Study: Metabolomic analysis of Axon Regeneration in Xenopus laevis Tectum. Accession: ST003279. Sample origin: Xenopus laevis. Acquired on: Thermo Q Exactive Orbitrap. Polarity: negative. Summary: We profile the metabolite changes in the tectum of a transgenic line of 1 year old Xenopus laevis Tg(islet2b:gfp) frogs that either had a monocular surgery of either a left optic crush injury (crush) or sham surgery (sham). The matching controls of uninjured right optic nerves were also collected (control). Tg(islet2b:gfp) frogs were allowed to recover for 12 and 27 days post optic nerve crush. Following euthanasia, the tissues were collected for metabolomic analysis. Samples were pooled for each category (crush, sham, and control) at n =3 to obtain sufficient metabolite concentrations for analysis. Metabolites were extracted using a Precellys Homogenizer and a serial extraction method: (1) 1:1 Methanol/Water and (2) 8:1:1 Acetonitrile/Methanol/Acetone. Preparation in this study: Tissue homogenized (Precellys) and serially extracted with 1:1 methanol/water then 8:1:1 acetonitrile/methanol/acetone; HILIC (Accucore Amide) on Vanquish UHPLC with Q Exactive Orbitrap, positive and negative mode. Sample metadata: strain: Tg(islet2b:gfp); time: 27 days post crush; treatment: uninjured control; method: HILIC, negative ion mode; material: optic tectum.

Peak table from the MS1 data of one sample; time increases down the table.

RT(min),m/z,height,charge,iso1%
14.60,190.8941,1.2e4,-,-
14.60,256.8220,1.2e4,-,-
14.60,129.9748,1.2e4,-,-
14.60,248.9606,1.2e4,-,-
14.60,177.8442,1.2e4,-,-
14.60,166.8345,1.1e4,-,-
14.60,115.9196,1.1e4,-,-
14.60,173.0844,1.0e4,-,-
14.60,117.9999,1.0e4,-,-
14.60,278.0733,1.0e4,-,-
14.60,163.8385,9.9e3,-,-
14.60,236.0959,9.9e3,-,-
14.60,199.0351,9.8e3,-,-
14.60,222.0801,9.7e3,-,-
14.60,167.9310,9.6e3,-,-
14.60,443.6787,9.6e3,-,-
14.60,258.8192,9.5e3,-,-
14.60,125.8993,9.5e3,-,-
14.60,197.0380,9.1e3,-,-
14.60,256.9943,8.8e3,-,-
14.60,181.8368,8.7e3,-,-
14.60,179.8395,8.7e3,-,-
14.60,253.8269,8.6e3,-,-
14.60,179.8415,8.5e3,-,-
14.60,167.8360,8.2e3,-,-
14.60,158.8458,8.0e3,-,-
14.60,125.8981,7.8e3,-,-
14.60,231.9316,7.7e3,-,-
14.60,102.9556,7.2e3,-,-
14.60,169.8330,7.1e3,-,-
14.60,152.8829,6.9e3,-,-
14.60,325.1847,6.7e3,-,-
14.60,118.9297,6.6e3,-,-
14.60,163.9879,6.5e3,-,-
14.60,155.8733,6.3e3,-,-
14.60,156.0559,6.2e3,-,-
14.60,150.8858,6.0e3,-,-
14.60,254.9973,6.0e3,-,-
14.60,211.9731,5.7e3,-,-
14.60,231.0709,5.7e3,-,-
14.60,162.9021,5.6e3,-,-
14.60,170.9436,5.5e3,-,-
14.60,135.8938,5.5e3,-,-
14.60,316.9482,5.1e3,-,-
14.60,262.9764,4.9e3,-,-
14.60,203.8440,4.9e3,-,-
14.60,298.0967,4.6e3,-,-
14.60,115.0026,4.5e3,-,-
14.60,165.9849,4.4e3,-,-
14.60,328.0551,4.3e3,-,-
14.60,220.8140,4.2e3,-,-
14.60,158.9383,4.1e3,-,-
14.60,189.9206,4.0e3,-,-
14.60,342.6808,3.8e3,-,-
14.60,252.1089,3.7e3,-,-
14.60,264.9347,3.6e3,-,-
14.60,192.0509,3.5e3,-,-
14.63,146.9651,7.4e3,-,-
14.63,138.8592,7.2e3,-,-
14.63,184.0191,5.7e3,-,-
14.63,196.9466,4.0e3,-,-
14.63,150.9407,3.1e3,-,-
14.65,134.8639,6.9e4,-,-
14.65,134.8651,4.7e4,-,-
14.65,164.8354,2.6e4,-,-
14.65,421.2272,2.4e4,-,-
14.65,162.8416,1.5e4,-,-
14.65,441.6817,1.4e4,-,-
14.65,127.0003,1.2e4,-,-
14.65,135.9701,1.2e4,-,-
14.65,119.9459,1.2e4,-,-
14.65,437.6877,6.0e3,-,-
14.65,195.8156,5.8e3,-,-
14.65,245.9474,3.8e3,-,-
14.70,94.9893,7.0e3,-,-
14.75,132.8669,7.3e4,-,-
14.75,134.8639,4.9e4,-,-
14.75,134.8651,3.2e4,-,-
14.75,164.8354,1.5e4,-,-
14.75,164.8383,1.1e4,-,-
14.75,127.0003,6.7e3,-,-
14.81,105.0182,5.3e4,-,-
14.82,160.8412,5.2e4,-,-
14.82,134.8651,3.5e4,-,-
14.82,128.9586,2.6e4,-,-
14.82,127.0003,9.8e3,-,-
14.82,118.9297,6.8e3,-,-
14.82,113.9878,5.2e3,-,-
14.82,245.9475,4.1e3,-,-
14.82,259.0500,3.3e3,-,-
14.84,160.8412,6.5e4,-,-
14.84,162.8383,5.6e4,-,-
14.84,205.8393,5.2e4,-,-
14.84,207.8364,5.2e4,-,-
14.84,221.8522,4.1e4,1,3
14.84,219.8551,4.0e4,-,-
14.84,198.8080,3.3e4,-,-
14.84,134.8937,3.2e4,-,-
14.84,259.8165,2.4e4,-,-
14.84,421.2273,2.0e4,-,-
14.84,162.8417,1.9e4,-,-
14.84,164.8355,1.9e4,-,-
14.84,93.0067,1.7e4,-,-
14.84,164.8388,1.7e4,-,-
14.84,161.8415,1.6e4,-,-
14.84,209.8335,1.5e4,-,-
14.84,140.9118,1.4e4,-,-
14.84,153.8678,1.3e4,-,-
14.84,182.0220,1.1e4,-,-
14.84,186.1032,1.0e4,-,-
14.84,197.8027,1.0e4,-,-
14.84,129.9748,9.1e3,-,-
14.84,248.9606,8.5e3,-,-
14.84,155.8733,7.9e3,-,-
14.84,280.0703,7.4e3,-,-
14.84,443.6788,7.1e3,-,-
14.84,163.8385,6.6e3,-,-
14.84,231.9316,6.3e3,-,-
14.84,125.8993,6.2e3,-,-
14.84,181.8368,5.2e3,-,-
14.84,138.8592,4.9e3,-,-
14.84,258.8192,4.9e3,-,-
14.84,262.9764,4.5e3,-,-
14.84,130.9557,4.5e3,-,-
14.84,135.8938,4.3e3,-,-
14.84,199.7997,4.2e3,-,-
14.88,94.9893,1.9e4,-,-
14.88,107.9927,1.7e4,-,-
14.88,96.9864,6.5e3,-,-
14.93,134.8936,5.5e4,-,-
14.93,140.9118,1.6e4,-,-
14.93,135.9701,1.2e4,-,-
14.93,167.8360,7.2e3,-,-
14.93,256.8220,6.9e3,-,-
14.93,166.8343,6.9e3,-,-
14.93,199.8096,3.5e3,-,-
14.98,128.9586,3.2e4,-,-
14.98,91.0022,3.1e4,-,-
14.98,80.9731,8.1e3,-,-
14.98,104.9527,8.0e3,-,-
